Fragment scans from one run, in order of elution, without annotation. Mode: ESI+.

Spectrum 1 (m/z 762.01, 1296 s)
413.056	6
414.104	2
571.413	100
572.436	61
725.285	6
726.294	7
742.512	24
743.132	68
744.145	30

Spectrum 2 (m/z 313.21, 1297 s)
93.043	4
94.978	72
97.032	24
103.084	7
109.018	41
111.070	9
121.038	9
123.084	47
125.030	7
135.047	7
137.072	28
139.131	6
151.094	5
159.165	5
163.208	4
165.043	17
173.124	9
219.140	13
237.092	6
239.046	30
257.121	100
258.196	7

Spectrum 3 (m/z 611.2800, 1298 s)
177.029	23
221.052	25
223.099	5
239.084	3
241.151	4
265.113	25
282.918	3
285.151	44
309.120	20
327.202	10
329.118	69
353.148	11
371.179	12
391.342	5
397.275	10
415.244	100
435.301	7
479.326	7
505.137	4
523.333	29
567.317	41
593.067	4

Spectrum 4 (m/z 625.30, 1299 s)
177.061	10
221.133	22
223.207	2
239.066	2
255.119	6
265.056	11
283.212	3
299.175	31
309.055	29
327.257	3
343.066	47
353.126	9
371.262	10
397.217	6
405.393	5
415.279	100
449.245	4
493.295	4
537.339	26
581.389	46
607.097	3

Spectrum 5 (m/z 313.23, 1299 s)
95.041	87
96.071	20
97.026	22
98.027	8
99.043	5
109.061	72
110.079	12
110.978	5
123.065	36
125.027	15
137.134	11
138.085	5
139.123	15
145.077	5
151.154	15
165.160	7
173.087	8
187.174	10
215.147	6
239.182	19
257.128	100
258.181	34

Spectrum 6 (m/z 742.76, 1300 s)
241.250	4
313.250	11
315.284	12
547.447	4
549.416	25
551.406	3
552.423	7
569.381	12
570.671	12
571.412	100
723.628	7
724.435	2
725.279	8

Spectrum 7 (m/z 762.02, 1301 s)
413.095	7
571.411	100
572.460	49
725.230	8
726.307	3
742.294	17
743.115	89
744.205	21

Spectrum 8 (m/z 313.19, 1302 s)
90.932	6
93.076	10
95.037	66
97.000	22
99.015	7
103.056	9
109.024	53
110.959	15
121.097	11
123.042	56
125.101	8
135.031	11
137.003	20
148.998	13
151.154	14
165.048	14
173.002	8
187.192	7
221.203	14
239.142	28
257.197	100
258.228	11

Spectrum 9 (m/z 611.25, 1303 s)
177.083	24
221.072	21
223.102	5
239.138	3
241.055	6
265.103	27
285.167	52
309.125	15
327.208	10
329.221	57
353.115	11
371.143	12
391.270	9
397.166	7
415.196	100
435.262	6
461.107	3
479.302	7
504.847	5
523.309	32
567.263	35
593.164	3

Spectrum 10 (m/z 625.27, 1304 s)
177.009	16
205.056	2
221.130	19
223.157	4
255.174	6
265.111	20
283.091	4
299.183	53
309.149	25
327.129	8
343.165	63
353.156	11
371.293	14
386.995	3
397.171	6
405.250	5
415.179	100
449.349	11
493.216	12
518.884	3
537.291	34
581.394	27

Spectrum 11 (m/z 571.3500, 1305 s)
173.059	3
185.218	3
213.008	4
215.180	3
239.047	3
241.239	28
257.085	3
259.137	4
279.231	3
297.206	2
313.299	100
315.229	63
407.491	4
497.296	9
515.467	6
527.607	3

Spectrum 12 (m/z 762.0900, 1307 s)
413.059	6
467.003	2
571.403	90
572.375	50
725.244	8
726.252	4
742.215	11
743.026	100
744.109	18

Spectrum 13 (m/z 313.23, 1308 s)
94.972	66
97.030	26
99.083	4
102.932	5
109.126	65
111.101	5
117.061	5
122.999	55
124.988	12
137.074	17
145.117	5
149.110	5
151.198	9
159.045	5
163.035	6
165.093	10
191.213	4
221.123	7
229.141	5
240.194	4
257.185	100
258.211	4

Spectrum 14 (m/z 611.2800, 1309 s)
175.002	2
176.999	21
221.092	19
223.147	6
241.212	5
265.128	18
283.210	6
285.144	36
309.179	23
327.255	13
329.204	47
353.156	14
371.264	10
391.323	6
397.205	6
415.172	100
435.306	7
479.273	8
505.192	3
523.263	34
567.369	38
592.974	3

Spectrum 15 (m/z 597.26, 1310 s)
177.044	26
221.145	22
265.034	19
267.217	3
271.182	40
283.147	3
309.129	23
315.169	54
327.238	15
353.076	14
358.753	3
371.296	15
377.311	6
397.174	5
403.116	3
415.182	100
421.311	6
465.312	7
491.012	4
509.287	33
553.253	38
579.010	6

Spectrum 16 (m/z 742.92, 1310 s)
241.204	4
313.292	9
315.232	10
333.210	2
549.567	2
569.448	16
570.491	6
571.478	100
725.356	4

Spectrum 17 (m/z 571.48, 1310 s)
187.123	2
199.195	5
209.108	2
223.076	3
240.255	3
241.168	24
251.203	2
257.222	3
259.210	2
313.300	100
315.153	87
317.254	2
331.236	3

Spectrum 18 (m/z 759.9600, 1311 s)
413.083	6
569.385	46
570.401	25
571.408	100
587.521	3
723.580	4
725.241	6
740.428	11
741.112	48
742.364	22
743.164	29

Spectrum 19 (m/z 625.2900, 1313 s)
175.034	3
177.049	17
221.051	19
223.051	8
239.058	3
255.198	8
265.188	19
283.118	4
299.155	50
309.131	19
327.266	12
343.207	50
353.159	10
371.217	9
397.165	7
405.315	7
415.265	100
449.196	9
493.337	8
518.904	4
537.342	36
581.254	40

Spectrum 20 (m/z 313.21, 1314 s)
88.901	7
93.057	13
95.027	90
97.070	39
99.107	11
102.978	14
109.057	77
109.973	6
111.015	22
116.957	7
123.083	53
125.031	14
137.098	23
139.120	6
151.032	18
163.110	13
201.246	12
219.184	8
239.155	37
257.244	100
258.181	15
295.303	11

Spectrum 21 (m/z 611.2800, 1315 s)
177.042	19
221.022	25
223.183	5
239.060	4
241.196	7
265.101	25
283.127	5
285.119	45
309.133	27
327.162	18
329.048	64
353.002	15
371.254	16
372.925	4
391.406	6
397.108	5
415.181	100
435.335	9
479.279	13
523.298	38
567.355	38
593.137	5

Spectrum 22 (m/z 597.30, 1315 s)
175.070	4
177.083	30
220.972	20
223.075	6
227.177	5
265.106	28
267.120	4
271.100	41
283.204	4
309.137	20
315.035	63
327.219	13
353.016	10
371.246	12
377.344	5
415.281	100
421.199	6
447.130	4
465.303	10
509.203	26
553.233	38
579.297	5

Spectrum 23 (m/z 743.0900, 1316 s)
241.203	4
313.181	14
315.141	11
549.548	4
569.399	17
570.801	18
571.426	100
725.390	4

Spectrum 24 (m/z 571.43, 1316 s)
171.101	2
173.138	2
187.121	4
195.071	2
199.149	5
223.199	4
241.167	22
257.287	4
259.221	3
297.221	4
311.190	4
313.197	100
314.299	5
315.225	41
341.271	3
479.584	2
496.249	2
497.465	4
514.622	5

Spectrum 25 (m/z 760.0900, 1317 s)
413.168	6
569.474	23
570.484	42
571.385	100
724.706	3
725.494	5
741.015	30
742.217	29
743.154	36

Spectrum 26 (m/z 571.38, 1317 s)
161.055	3
171.095	4
173.190	4
185.035	2
241.100	11
311.188	25
312.250	37
313.247	100
314.132	3
315.124	11
496.573	3

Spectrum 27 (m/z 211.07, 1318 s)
71.044	20
80.945	39
84.941	6
95.027	58
97.039	76
109.059	79
111.017	70
112.990	7
123.082	100
125.027	7
137.085	76
151.069	13
193.108	56

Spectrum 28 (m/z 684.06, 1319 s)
244.022	27
338.911	24
341.004	87
409.057	26
418.426	31
429.282	25
507.505	28
516.298	23
562.837	38
568.297	50
569.169	100
570.414	24
624.969	60
626.533	32
633.319	33
647.278	28
650.174	55
651.500	43
664.437	61
665.191	61
666.453	81
667.280	24

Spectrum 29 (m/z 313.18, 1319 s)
88.952	7
93.013	9
94.970	100
97.033	37
103.026	6
109.095	85
111.071	19
113.112	4
121.125	14
123.074	45
124.080	6
125.107	13
134.924	14
137.011	21
151.113	16
165.174	8
179.013	4
201.184	5
219.104	8
238.941	51
257.250	92
258.299	4

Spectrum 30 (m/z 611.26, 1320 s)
177.092	26
221.021	26
223.116	3
241.137	6
265.073	28
267.116	3
283.146	6
285.170	35
309.190	17
327.208	8
329.226	52
353.139	12
371.246	15
391.311	9
397.062	8
415.241	100
435.212	6
479.271	8
523.237	37
567.292	31
593.214	2

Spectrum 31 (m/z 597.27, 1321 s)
177.063	22
221.098	29
223.129	5
227.227	5
265.078	18
267.216	3
271.174	28
283.174	7
309.151	18
315.107	61
327.271	11
353.181	8
371.114	9
377.290	8
397.075	9
403.036	3
415.262	100
421.300	7
465.315	9
491.190	4
509.276	35
553.354	30

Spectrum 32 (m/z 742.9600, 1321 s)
241.135	7
311.239	4
313.218	17
314.663	2
315.289	11
333.199	3
447.337	2
449.307	2
547.243	3
549.435	3
569.360	83
570.419	21
571.508	100
710.687	3
723.155	7
724.152	2
725.195	5

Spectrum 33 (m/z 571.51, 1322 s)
159.016	4
173.047	3
199.149	7
215.206	4
221.206	3
225.142	6
241.009	38
241.980	4
259.198	8
269.286	5
271.294	3
297.328	12
311.252	14
312.695	34
313.335	100
314.353	8
315.273	99
330.942	4
399.393	3
478.533	9
496.577	4
515.604	5

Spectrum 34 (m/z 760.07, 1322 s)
412.990	6
569.414	42
570.412	74
571.432	100
587.396	2
723.383	2
724.294	4
725.304	5
740.278	8
741.106	48
742.200	56
743.268	24

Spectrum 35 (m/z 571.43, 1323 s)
159.065	3
161.113	2
171.160	3
199.093	4
238.885	4
241.280	7
242.278	4
311.139	46
312.225	32
313.225	100
314.379	4
315.221	5

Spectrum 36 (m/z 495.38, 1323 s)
137.087	8
151.160	4
193.152	12
211.069	100
212.060	11
229.282	2
269.243	3
439.136	3

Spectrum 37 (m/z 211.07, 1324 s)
70.919	26
80.972	58
85.092	7
94.985	41
97.038	60
108.910	54
111.095	39
123.078	100
126.918	6
135.045	5
137.004	92
151.108	9
193.146	29

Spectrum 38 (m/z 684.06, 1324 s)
328.286	11
340.929	39
383.415	18
407.458	18
429.028	53
430.130	18
495.168	100
511.204	24
526.290	14
567.390	14
569.563	52
612.335	16
614.693	13
622.355	21
624.876	33
625.726	15
652.299	24
653.106	11
664.513	14
665.643	17
666.568	56
682.455	15

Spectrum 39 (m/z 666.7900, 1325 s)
311.387	7
334.810	2
413.170	2
438.433	2
497.304	7
498.013	2
552.250	9
553.264	19
554.268	2
582.484	2
592.366	3
594.347	3
595.194	2
605.283	2
606.266	3
608.375	21
609.307	100
610.379	20
619.321	3
633.697	2
647.187	10

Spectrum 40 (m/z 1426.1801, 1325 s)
563.172	8
711.496	55
757.572	16
759.413	100
760.474	12
763.835	8
771.544	7
784.410	7
909.593	10
910.507	11
1084.330	7
1124.316	9
1140.555	7
1146.180	14
1147.585	16
1234.673	7
1246.370	11
1281.188	9
1394.757	11
1399.235	9
1406.301	13
1408.685	9

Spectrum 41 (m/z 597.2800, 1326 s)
175.094	3
176.947	21
221.076	24
223.064	4
227.095	7
265.102	28
271.092	40
283.139	3
309.207	23
315.064	51
327.212	14
353.150	11
371.224	14
377.320	5
397.226	5
415.163	100
421.269	8
465.343	6
490.890	3
509.237	34
553.277	42
578.993	4

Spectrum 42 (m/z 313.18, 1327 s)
88.942	7
93.088	6
95.048	100
97.008	31
102.963	11
109.141	59
111.118	10
121.080	6
123.092	38
125.063	11
134.962	6
137.061	16
139.066	9
149.130	12
151.095	8
163.153	6
165.186	7
201.179	9
221.094	5
239.084	29
257.263	98
258.048	9

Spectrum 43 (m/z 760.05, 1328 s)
311.267	2
313.310	2
413.193	8
414.080	2
569.437	90
570.450	100
571.405	93
587.397	8
712.218	4
713.240	4
723.139	3
724.228	6
725.353	6
739.591	2
740.464	16
741.135	81
742.191	72
743.183	27

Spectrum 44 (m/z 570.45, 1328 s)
158.866	3
161.199	8
167.070	3
170.959	4
185.122	6
199.105	2
231.277	5
237.258	3
239.218	3
241.267	8
259.274	3
297.249	4
311.281	97
312.267	39
313.218	100
314.355	5
315.150	9
477.438	3
495.450	2
513.369	5

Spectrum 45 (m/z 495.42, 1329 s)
137.157	10
151.113	2
193.190	10
211.034	100
212.096	10
269.129	3
439.222	4

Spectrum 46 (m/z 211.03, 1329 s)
69.035	8
71.045	10
80.979	43
82.910	28
85.075	6
95.081	63
96.917	31
109.111	32
110.926	35
123.037	100
137.049	56
151.053	9
193.139	21

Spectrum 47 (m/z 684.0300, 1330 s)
269.055	31
311.322	30
341.005	60
411.437	44
429.123	32
495.563	99
510.393	51
521.380	47
539.443	40
569.451	91
598.661	40
610.215	47
625.508	30
639.483	28
648.639	48
652.135	100
664.562	77
665.615	71
667.440	40
668.225	29
677.430	28
682.427	42

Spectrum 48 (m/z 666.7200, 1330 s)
437.239	2
441.508	2
497.149	7
551.264	3
552.195	7
553.340	17
554.285	5
591.168	2
593.154	2
594.676	3
606.153	3
608.217	13
609.305	100
610.309	14
629.820	3
633.464	3
647.389	3
648.430	7
649.284	5

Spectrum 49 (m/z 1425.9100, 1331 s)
429.105	5
495.416	9
571.526	4
689.556	7
701.729	7
711.241	26
737.472	5
738.554	10
757.451	8
759.410	100
760.526	12
762.994	7
831.321	5
865.384	5
913.219	7
1058.218	5
1149.140	4
1188.381	5
1228.405	4
1275.833	7
1392.837	4
1406.871	11

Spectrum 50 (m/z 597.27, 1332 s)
177.113	26
221.018	21
223.100	4
227.165	8
265.116	26
271.124	40
283.117	3
309.142	14
315.025	58
327.186	12
353.191	11
371.191	16
377.252	6
397.291	5
402.935	2
415.283	100
421.312	5
465.336	5
491.037	5
509.195	31
553.307	34
579.015	3

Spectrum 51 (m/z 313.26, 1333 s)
92.992	9
95.028	61
97.075	23
103.068	7
109.074	63
111.006	9
121.063	11
123.038	44
131.065	7
135.159	8
136.976	15
151.128	12
163.111	5
165.118	5
179.082	8
187.211	5
200.956	6
215.074	7
219.120	7
221.166	12
239.138	35
257.164	100

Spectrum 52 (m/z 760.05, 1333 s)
305.300	4
333.275	2
359.201	5
413.039	7
414.158	3
569.405	82
570.349	90
571.374	100
587.424	19
588.503	4
687.833	3
712.342	7
713.224	6
722.820	2
723.768	6
724.754	3
725.463	6
739.679	4
740.430	15
741.142	99
742.280	61
743.171	19

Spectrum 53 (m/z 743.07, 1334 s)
241.157	5
311.036	5
313.300	15
315.257	10
333.301	3
449.370	2
508.483	4
532.525	2
547.458	3
549.514	3
569.421	56
570.362	43
571.421	100
697.093	2
710.562	3
723.189	4
724.287	8
725.309	13
730.625	2

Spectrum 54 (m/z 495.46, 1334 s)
136.998	11
151.096	6
193.095	12
211.046	100
212.205	11
229.135	3
267.236	4
269.332	3
286.243	3
439.303	4

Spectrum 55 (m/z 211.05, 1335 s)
69.067	15
71.071	5
81.083	44
83.031	25
95.000	97
98.969	10
109.088	95
111.131	100
123.061	74
137.058	80
151.174	11
193.150	65

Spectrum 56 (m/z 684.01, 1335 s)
355.681	16
429.008	62
439.448	15
467.359	24
494.672	44
495.422	100
510.308	16
550.777	20
569.457	36
596.701	26
599.700	18
600.441	15
623.183	39
625.340	16
639.320	22
643.483	25
647.556	16
652.960	15
664.250	20
665.428	90
666.442	92
667.499	28

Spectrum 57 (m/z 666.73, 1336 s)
396.361	4
496.490	2
497.251	7
552.309	15
553.339	22
554.298	7
574.597	2
591.352	2
592.763	3
595.346	2
607.480	8
608.292	16
609.320	100
610.419	16
623.304	3
631.509	4
647.508	6
648.389	6
649.299	4
661.673	2

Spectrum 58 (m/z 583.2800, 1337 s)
177.025	27
213.003	10
221.093	23
223.120	4
257.178	38
264.984	23
283.337	2
300.980	50
309.160	18
327.113	11
353.155	8
363.251	4
371.253	16
397.149	11
407.234	9
415.234	100
451.362	4
477.084	3
495.326	29
539.218	34

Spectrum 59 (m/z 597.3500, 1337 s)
177.064	30
220.998	33
223.077	4
227.112	13
265.118	32
271.135	56
283.127	4
309.171	28
315.102	71
327.238	22
353.199	14
371.144	20
377.221	6
397.123	7
415.184	100
421.279	5
447.359	3
465.246	11
491.054	5
509.343	35
553.230	43
578.968	8

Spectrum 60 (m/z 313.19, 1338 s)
89.003	9
92.942	7
95.017	74
96.999	20
99.030	7
103.080	10
109.020	57
111.038	11
123.020	48
125.145	11
134.995	7
137.001	17
138.991	8
148.836	9
151.125	19
179.225	6
201.197	8
221.028	10
237.273	9
239.268	35
257.216	100
295.313	10

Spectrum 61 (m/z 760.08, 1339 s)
305.171	2
359.187	7
413.157	7
569.446	47
570.413	89
571.449	100
587.372	28
588.410	5
712.253	5
713.429	8
723.201	3
724.242	4
725.310	6
740.143	3
741.027	65
742.030	47
743.049	62

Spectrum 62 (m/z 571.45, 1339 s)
161.173	2
185.066	3
199.147	4
214.119	2
241.266	10
259.269	4
311.240	29
312.277	39
313.308	100
314.264	5
315.394	2

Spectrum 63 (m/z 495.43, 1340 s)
137.058	7
151.113	3
193.116	11
211.140	100
212.166	11
229.154	2
285.255	3
439.169	6
440.083	3

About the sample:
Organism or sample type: Ostreococcus marinus
Acquired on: LTQ XL
Preparation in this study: Total lipid extracts of phytoplankton cultures analysed by LC-MS on an LTQ XL in positive ion mode.
Study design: Total lipid extracts of five marine eukaryotic phytoplankton cultures were profiled by intact polar lipid mass spectrometry in positive mode. The design compares lipid profiles across different phytoplankton species, with one Pelagomonas culture grown without iron.
Run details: extract: total lipid extract; method: LTQ XL, positive mode
Data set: Eukaryotic marine phytoplankton cultures total lipid extracts positive mode
